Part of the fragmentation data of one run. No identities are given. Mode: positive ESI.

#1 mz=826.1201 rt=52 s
s (50-100%): 622.028. m (15-50%): 188.070, 205.096, 623.033. w (0-15%): 146.059, 189.073, 621.932, 644.002.

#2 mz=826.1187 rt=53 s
s (50-100%): 622.030. m (15-50%): 188.071. w (0-15%): 146.059, 189.074, 205.098, 623.030.

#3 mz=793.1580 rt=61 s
s (50-100%): 172.133. m (15-50%): 154.122. w (0-15%): 137.095, 155.108, 155.124, 173.135.

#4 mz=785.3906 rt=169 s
s (50-100%): 129.101, 483.220. m (15-50%): 183.150, 211.140, 217.082, 258.111, 313.186, 369.177, 465.210, 466.196, 665.368, 693.353. w (0-15%): 351.164, 580.276.

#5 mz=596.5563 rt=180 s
s (50-100%): 129.103, 144.065, 197.044, 274.090. m (15-50%): 121.028, 138.055, 186.077, 204.086, 225.124, 226.156, 227.104, 242.151, 257.162, 299.171.

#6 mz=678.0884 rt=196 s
s (50-100%): 136.076, 186.076, 274.094, 299.139. m (15-50%): 121.030, 126.055, 129.100, 138.053, 167.035, 197.043, 226.154, 257.122, 292.104, 327.131.

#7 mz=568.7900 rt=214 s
s (50-100%): 110.070, 213.087, 227.113, 244.140, 263.138, 310.140, 542.304. m (15-50%): 127.087, 155.081, 185.092, 355.175, 372.196, 421.183, 492.223.

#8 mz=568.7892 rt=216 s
s (50-100%): 110.069, 213.086, 227.113, 263.140, 542.303. m (15-50%): 127.085, 155.084, 185.090, 244.138, 372.201, 381.214, 457.291, 492.224, 514.310.

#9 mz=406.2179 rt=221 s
s (50-100%): 133.087, 182.083, 189.041, 233.068, 251.081, 406.223. m (15-50%): 130.063, 159.089, 193.057, 196.088, 211.081, 277.096, 311.943, 337.196.

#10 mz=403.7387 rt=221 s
s (50-100%): 207.055, 233.073, 251.081, 277.093. m (15-50%): 135.007, 150.078, 161.069, 189.047, 231.058, 246.962, 303.122, 345.187, 365.141.

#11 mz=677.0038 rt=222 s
s (50-100%): 214.156, 225.122, 263.139, 299.171. m (15-50%): 110.072, 155.080, 196.143, 197.125, 242.151, 281.161, 282.145, 310.144, 366.250, 464.213.

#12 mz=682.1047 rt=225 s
s (50-100%): 110.070, 155.081, 263.138. m (15-50%): 254.148, 310.137, 464.215, 492.218. w (0-15%): 127.086, 226.156, 350.147, 400.200, 409.218, 421.183, 655.282.

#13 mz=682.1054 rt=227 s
s (50-100%): 155.082, 263.138. m (15-50%): 110.069, 127.082, 254.150, 264.141, 310.136, 400.194, 464.214, 655.284. w (0-15%): 226.156, 350.147, 367.166, 492.229.

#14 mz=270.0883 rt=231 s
s (50-100%): 138.994, 198.032. m (15-50%): 125.015, 140.991, 145.053, 146.058, 162.010, 162.054, 180.021, 200.030. w (0-15%): 117.059, 138.007, 140.000, 199.032.

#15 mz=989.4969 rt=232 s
s (50-100%): 263.138. m (15-50%): 110.071, 283.137, 311.135, 382.173. w (0-15%): 264.142, 310.139, 400.201, 439.201, 464.218, 528.236, 577.267, 655.272, 705.339.

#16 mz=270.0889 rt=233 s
s (50-100%): 138.994, 198.032. m (15-50%): 125.015, 140.991, 145.051, 146.060, 162.010, 162.055, 180.020, 200.029. w (0-15%): 117.057, 138.010, 181.026, 182.018.

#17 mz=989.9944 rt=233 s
s (50-100%): 263.140. m (15-50%): 110.072, 155.081, 283.141, 311.135, 382.179. w (0-15%): 235.122, 264.132, 327.169, 400.193, 418.217, 464.218, 655.298, 990.006.

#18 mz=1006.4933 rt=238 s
s (50-100%): 263.138, 809.381, 1006.494. m (15-50%): 110.069, 155.083, 367.234, 395.227, 409.207, 464.215, 563.273, 731.844, 732.345, 808.878, 809.882.

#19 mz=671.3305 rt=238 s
s (50-100%): 110.070, 155.081, 263.139. m (15-50%): 127.086, 197.128, 213.087, 225.123, 264.141, 310.137, 367.161, 367.232, 464.210, 492.221. w (0-15%): 143.118.

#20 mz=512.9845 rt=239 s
s (50-100%): 110.071. m (15-50%): 136.075, 225.099, 263.139, 412.701, 448.689. w (0-15%): 119.051, 207.126, 209.102, 279.219, 280.141, 350.144, 354.153, 400.195.

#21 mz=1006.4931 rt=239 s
s (50-100%): 263.138. m (15-50%): 110.073, 155.081, 264.146, 310.143, 367.234, 395.225, 400.198, 464.215, 563.277, 808.882, 809.371, 1006.491. w (0-15%): 409.203.

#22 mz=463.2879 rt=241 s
s (50-100%): 463.289. w (0-15%): 203.070, 227.170, 235.117, 288.126, 288.158, 289.100, 351.073, 461.272.

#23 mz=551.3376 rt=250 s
s (50-100%): 551.338. w (0-15%): 109.104, 174.996, 193.101, 357.241, 549.328.

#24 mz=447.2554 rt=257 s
s (50-100%): 447.257. m (15-50%): 387.234. w (0-15%): 155.066, 183.055, 276.977, 388.240.

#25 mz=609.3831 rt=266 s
s (50-100%): 609.384. m (15-50%): 358.187. w (0-15%): 110.069, 164.067, 180.102, 321.232, 357.179, 359.195, 441.535, 470.244, 482.274, 484.268, 488.259, 607.351.

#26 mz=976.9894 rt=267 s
s (50-100%): 213.085, 339.202, 514.176, 852.366. m (15-50%): 120.081, 187.070, 211.143, 228.167, 277.113, 284.127, 298.176, 425.128, 636.373, 853.375.

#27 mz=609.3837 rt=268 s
s (50-100%): 609.380. m (15-50%): 358.191. w (0-15%): 180.101, 181.110, 303.163, 347.091, 357.176, 359.192, 360.196, 484.276, 486.261, 488.256, 584.221, 607.346.

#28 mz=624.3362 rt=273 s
s (50-100%): 622.029. w (0-15%): 309.256, 331.953, 355.262, 393.970, 413.977, 455.987, 475.994, 477.991, 540.006, 541.007, 558.019.

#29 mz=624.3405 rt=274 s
s (50-100%): 622.029. m (15-50%): 540.005. w (0-15%): 331.955, 393.970, 413.976, 415.972, 455.987, 475.993, 477.989, 541.007, 558.016.

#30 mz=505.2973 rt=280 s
s (50-100%): 505.296. m (15-50%): 445.280. w (0-15%): 142.938, 387.240, 446.273.

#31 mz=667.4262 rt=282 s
s (50-100%): 667.426. w (0-15%): 120.081, 159.092, 233.095, 243.117, 315.094, 315.135, 316.136, 336.138, 370.149, 443.141, 452.177, 529.201, 622.020.

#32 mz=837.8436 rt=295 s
s (50-100%): 343.209. m (15-50%): 110.072, 120.081, 159.092, 207.111, 215.141, 217.138, 328.232, 344.211, 358.212. w (0-15%): 129.102, 136.073, 187.146, 427.298.

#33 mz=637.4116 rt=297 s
s (50-100%): 637.408. w (0-15%): 120.079, 249.200, 253.201, 271.209, 299.139, 386.920, 452.238, 470.263, 538.315, 622.021.

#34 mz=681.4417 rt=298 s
s (50-100%): 681.440. m (15-50%): 120.081, 159.092, 207.113, 299.139, 429.160, 622.036. w (0-15%): 130.064, 152.072, 187.069, 226.114, 300.127, 300.154, 529.218.

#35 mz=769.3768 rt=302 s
s (50-100%): 207.112. m (15-50%): 110.071, 120.082, 129.102, 159.091, 208.115, 235.107. w (0-15%): 121.083, 130.064, 162.089, 173.092, 200.101, 201.086, 244.089.

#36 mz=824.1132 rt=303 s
s (50-100%): 120.081, 207.112. m (15-50%): 129.100, 159.091, 235.106. w (0-15%): 110.071, 136.077, 162.096, 165.053, 186.084, 208.116, 244.092, 267.142, 355.199.

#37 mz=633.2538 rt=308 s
s (50-100%): 299.136, 301.119. m (15-50%): 255.113, 283.106, 300.142, 302.124, 315.135, 633.255. w (0-15%): 256.114, 297.118, 300.115, 316.138, 317.110, 443.136.

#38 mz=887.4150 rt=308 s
s (50-100%): 120.081, 207.112. m (15-50%): 235.110, 382.175. w (0-15%): 84.077, 110.068, 129.104, 136.074, 159.093, 208.114, 227.109, 235.080, 236.110, 355.199.

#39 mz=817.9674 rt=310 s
s (50-100%): 120.080, 207.112. m (15-50%): 129.101, 136.075, 159.088, 233.166, 235.105, 267.148. w (0-15%): 184.076, 187.072, 195.091, 201.122, 315.129, 355.195.

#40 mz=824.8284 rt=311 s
s (50-100%): 120.080, 207.112. m (15-50%): 129.100, 159.088, 235.108. w (0-15%): 110.072, 136.077, 162.093, 187.076, 208.118, 236.109, 244.089, 310.174, 355.198.

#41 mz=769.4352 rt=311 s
s (50-100%): 120.080, 207.113. m (15-50%): 110.070, 129.102, 136.075, 159.092, 208.117, 235.107. w (0-15%): 121.082, 201.086, 227.103, 244.092, 310.179, 767.476.

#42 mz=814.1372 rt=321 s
s (50-100%): 184.072. m (15-50%): 120.079, 129.103, 159.092, 185.076, 187.071, 207.114, 235.109, 244.093. w (0-15%): 102.056, 162.095, 200.097, 267.150, 364.169.

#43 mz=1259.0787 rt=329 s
s (50-100%): 416.214. m (15-50%): 248.122, 270.148, 398.205, 417.221. w (0-15%): 120.079, 136.075, 147.076, 169.098, 249.130, 416.163, 440.218, 526.258, 544.276.

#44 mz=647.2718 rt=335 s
s (50-100%): 299.138. m (15-50%): 300.142, 647.270. w (0-15%): 190.087, 205.097, 255.114, 285.124, 301.117, 326.124, 327.131, 329.150, 331.123, 441.165, 443.182.

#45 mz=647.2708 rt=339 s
s (50-100%): 313.155. m (15-50%): 299.135, 315.135, 647.267. w (0-15%): 190.085, 255.111, 283.107, 300.146, 314.159, 340.143, 341.145, 369.141, 441.159, 443.179.

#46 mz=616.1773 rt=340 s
s (50-100%): 616.175. m (15-50%): 313.155, 557.165, 558.165. w (0-15%): 225.102, 227.119, 236.941, 313.108, 315.170, 498.158, 556.154, 557.082, 582.273, 614.188.

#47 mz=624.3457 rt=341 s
s (50-100%): 622.030. m (15-50%): 255.210, 540.008. w (0-15%): 256.214, 273.221, 331.953, 393.971, 413.977, 449.254, 455.989, 475.994, 477.989, 541.010, 558.016.

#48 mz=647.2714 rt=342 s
s (50-100%): 469.294. m (15-50%): 313.155, 470.294. w (0-15%): 120.082, 148.003, 190.087, 197.030, 206.108, 255.116, 299.131, 314.156, 315.134, 451.288, 645.333.

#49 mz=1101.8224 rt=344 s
s (50-100%): 248.125, 416.215. m (15-50%): 120.081, 136.076, 147.078, 270.146, 398.205, 417.224, 440.213. w (0-15%): 129.102, 249.122, 311.136, 437.188, 702.341.

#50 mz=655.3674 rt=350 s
s (50-100%): 337.163, 339.176. m (15-50%): 338.161, 340.179. w (0-15%): 129.103, 133.087, 171.082, 337.100, 337.220, 478.943, 552.065.

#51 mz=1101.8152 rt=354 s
s (50-100%): 136.075, 416.215. m (15-50%): 120.081, 129.101, 147.077, 248.123, 398.202, 417.220, 440.213, 702.341. w (0-15%): 216.095, 230.117, 270.147, 288.158.

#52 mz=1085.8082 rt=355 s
s (50-100%): 120.080, 288.156. m (15-50%): 129.103, 136.077, 169.100, 248.127, 270.146, 289.159, 311.176, 398.201, 416.217, 417.212, 440.218. w (0-15%): 173.093.

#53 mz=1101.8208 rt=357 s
s (50-100%): 248.123, 416.213. m (15-50%): 120.080, 136.076, 147.076, 270.145, 398.202, 417.220, 440.216. w (0-15%): 229.116, 230.113, 379.161, 490.289, 702.341.

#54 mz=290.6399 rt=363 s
s (50-100%): 184.073, 216.978. m (15-50%): 104.108, 124.998, 131.002, 136.932, 190.963, 198.966, 228.982. w (0-15%): 91.056, 129.066, 154.940, 210.965, 241.074.

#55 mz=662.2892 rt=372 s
s (50-100%): 313.154. m (15-50%): 314.157. w (0-15%): 115.040, 190.085, 205.095, 255.112, 283.107, 300.144, 315.135, 341.149, 427.189, 455.180, 457.194, 662.291.

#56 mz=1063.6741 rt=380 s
s (50-100%): 520.341, 544.341. m (15-50%): 104.107, 184.074, 521.344, 545.344, 1063.675. w (0-15%): 185.077, 502.330, 522.347, 526.330, 542.323, 546.347.

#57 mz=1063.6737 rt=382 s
s (50-100%): 184.073, 520.340, 544.341. m (15-50%): 104.107, 521.344, 545.344. w (0-15%): 483.250, 502.329, 522.347, 526.331, 542.323, 543.325, 546.347, 1063.673.

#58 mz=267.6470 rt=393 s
s (50-100%): 104.107, 184.073, 190.963, 216.981. m (15-50%): 112.991, 124.998, 136.931, 154.941, 162.946, 172.953, 180.958, 198.967, 228.979. w (0-15%): 105.110.

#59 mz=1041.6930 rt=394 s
s (50-100%): 496.342, 546.358. m (15-50%): 104.107, 184.074, 497.345, 547.362, 1041.693. w (0-15%): 185.077, 478.332, 498.348, 528.347, 548.364.

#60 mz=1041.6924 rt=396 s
s (50-100%): 184.074, 496.341, 546.358. m (15-50%): 104.107, 497.346, 547.362. w (0-15%): 185.077, 258.112, 478.329, 498.349, 518.323, 528.347, 548.363, 1041.694.

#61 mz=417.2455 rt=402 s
s (50-100%): 195.030. m (15-50%): 167.035, 213.041. w (0-15%): 125.026, 141.053, 149.097, 165.020, 175.113, 177.134, 184.070, 185.048, 196.031, 214.042, 231.050.

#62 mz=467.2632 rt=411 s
s (50-100%): 465.251, 467.265. w (0-15%): 167.071, 184.071, 292.301, 294.305, 310.306, 365.205, 367.196, 390.270, 394.199, 409.187, 411.197, 465.103.

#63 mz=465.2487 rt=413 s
s (50-100%): 465.246. m (15-50%): 409.181. w (0-15%): 149.132, 151.076, 167.070, 169.071, 184.075, 195.063, 203.146, 292.299, 293.310, 335.110, 391.167, 410.185.

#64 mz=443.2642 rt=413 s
s (50-100%): 179.035, 221.046. w (0-15%): 149.057, 151.039, 167.069, 169.050, 180.039, 193.051, 195.066, 211.061, 222.050, 223.061, 239.056, 337.206.

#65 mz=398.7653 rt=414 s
s (50-100%): 337.206. m (15-50%): 184.073, 319.196, 331.220, 338.209. w (0-15%): 86.100, 124.999, 135.078, 163.019, 198.967, 216.980, 313.204, 335.202, 355.225.

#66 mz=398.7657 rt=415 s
s (50-100%): 337.205. m (15-50%): 163.018, 184.074, 319.196. w (0-15%): 107.088, 109.102, 124.999, 181.029, 264.268, 313.207, 320.193, 331.216, 338.210, 355.216.

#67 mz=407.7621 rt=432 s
s (50-100%): 184.075. m (15-50%): 264.273. w (0-15%): 86.099, 98.986, 124.999, 163.016, 174.994, 181.031, 185.080, 189.012, 256.015, 262.254, 265.277, 335.175.

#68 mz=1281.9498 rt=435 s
s (50-100%): 184.075. m (15-50%): 524.378, 758.578, 759.581, 1281.951. w (0-15%): 104.108, 185.079, 506.368, 525.381, 526.382, 760.586.

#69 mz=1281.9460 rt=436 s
s (50-100%): 184.075. m (15-50%): 524.377, 758.578, 759.582. w (0-15%): 104.108, 185.078, 506.364, 525.381, 760.582, 1281.948.

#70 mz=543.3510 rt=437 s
s (50-100%): 104.108, 184.074, 487.283. m (15-50%): 146.983, 299.065, 341.309. w (0-15%): 125.001, 133.084, 300.063, 337.210, 488.283, 503.240, 506.350, 506.370.

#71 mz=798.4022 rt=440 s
s (50-100%): 184.073. m (15-50%): 299.063. w (0-15%): 133.085, 147.047, 177.111, 185.077, 191.072, 281.051, 282.056, 300.063, 301.059, 325.073, 502.324, 796.626.

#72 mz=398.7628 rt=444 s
s (50-100%): 337.203. m (15-50%): 163.015, 184.074, 319.194, 338.206. w (0-15%): 125.001, 216.977, 258.038, 264.267, 311.295, 313.200, 320.199, 331.217, 355.216.

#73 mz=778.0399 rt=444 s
s (50-100%): 146.982, 184.073, 597.484, 721.479. m (15-50%): 502.329, 575.504. w (0-15%): 86.095, 133.085, 185.077, 478.328, 576.508, 597.419, 598.486, 722.480.

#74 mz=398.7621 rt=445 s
s (50-100%): 337.204. m (15-50%): 184.072, 319.191, 338.209. w (0-15%): 124.998, 163.019, 198.965, 216.980, 245.111, 262.254, 313.209, 320.195, 331.211, 355.214.

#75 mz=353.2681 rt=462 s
s (50-100%): 184.073, 264.270. m (15-50%): 185.014, 187.007, 189.008, 199.025. w (0-15%): 143.000, 149.010, 153.017, 174.992, 176.986, 191.000, 203.028, 265.269.

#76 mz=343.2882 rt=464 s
s (50-100%): 184.074. m (15-50%): 124.998, 264.270. w (0-15%): 185.078, 193.120, 265.272.

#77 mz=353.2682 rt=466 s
s (50-100%): 184.073, 264.271. m (15-50%): 124.999, 353.272. w (0-15%): 98.985, 131.002, 185.076, 223.051, 265.270, 313.203, 314.209, 331.218, 332.218, 333.225.

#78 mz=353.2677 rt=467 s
s (50-100%): 184.074, 264.271. m (15-50%): 125.000, 353.270. w (0-15%): 131.003, 167.022, 184.038, 185.075, 223.051, 265.272, 313.208, 331.216, 332.226, 333.223.

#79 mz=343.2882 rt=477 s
s (50-100%): 184.074, 264.270. w (0-15%): 82.066, 98.985, 104.104, 125.001, 184.029, 185.078, 265.277.

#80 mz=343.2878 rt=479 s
s (50-100%): 184.074, 264.270. m (15-50%): 125.000. w (0-15%): 86.092, 96.081, 166.066, 185.078, 265.273.

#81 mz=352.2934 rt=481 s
s (50-100%): 184.074, 264.270. m (15-50%): 125.001. w (0-15%): 86.096, 96.082, 98.986, 185.076, 256.264, 265.274, 266.274.

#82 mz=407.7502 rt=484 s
s (50-100%): 184.073. m (15-50%): 163.018, 174.991, 264.270. w (0-15%): 125.000, 130.999, 181.027, 185.074, 189.002, 191.003, 191.036, 199.037, 262.259, 334.173.

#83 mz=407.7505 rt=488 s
s (50-100%): 184.075. m (15-50%): 125.001, 163.015, 189.006, 262.256, 264.270. w (0-15%): 86.096, 170.998, 176.985, 181.027, 185.008, 185.085, 334.171, 335.174.

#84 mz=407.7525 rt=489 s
s (50-100%): 184.074. m (15-50%): 125.001, 163.016, 264.269. w (0-15%): 140.980, 170.993, 174.987, 184.039, 189.005, 191.004, 215.023, 262.257, 265.272, 334.172.

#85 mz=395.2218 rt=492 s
s (50-100%): 174.990, 189.005. m (15-50%): 116.975, 145.018, 148.964, 157.014, 158.998, 173.011, 177.006, 181.053, 185.011, 191.004, 199.024, 313.168.

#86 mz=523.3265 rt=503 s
s (50-100%): 184.072, 523.326. m (15-50%): 521.313. w (0-15%): 104.108, 125.002, 185.076, 187.029, 197.070, 205.196, 274.004, 279.153, 347.186, 465.242, 467.268.

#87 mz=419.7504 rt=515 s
s (50-100%): 184.075. m (15-50%): 86.097, 125.000, 163.016, 181.025, 185.011, 191.003, 358.174. w (0-15%): 130.999, 140.984, 155.000, 211.029, 223.025, 229.034.

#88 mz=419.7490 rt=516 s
s (50-100%): 163.015, 184.074. m (15-50%): 124.999, 177.019, 181.028. w (0-15%): 140.983, 156.984, 157.017, 166.996, 169.015, 170.997, 174.993, 189.005, 201.013.

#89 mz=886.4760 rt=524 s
s (50-100%): 147.047, 184.073. m (15-50%): 133.083, 191.073, 299.059. w (0-15%): 89.059, 189.096, 225.045, 235.095, 279.125, 284.006, 286.001, 478.329, 526.332.

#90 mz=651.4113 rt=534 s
s (50-100%): 651.410. m (15-50%): 184.073. w (0-15%): 125.001, 185.079, 186.070, 299.064, 344.161, 351.211, 371.173, 594.323, 595.270, 595.342, 596.347, 649.399.

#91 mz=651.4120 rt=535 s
s (50-100%): 651.413. m (15-50%): 184.074, 649.403. w (0-15%): 124.998, 185.074, 186.079, 203.019, 235.095, 284.999, 521.280, 593.346, 595.300, 595.356, 596.365.

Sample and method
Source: Homo sapiens
Mass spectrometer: maXis
Material: plasma
Project: S aureus infection biomarkers
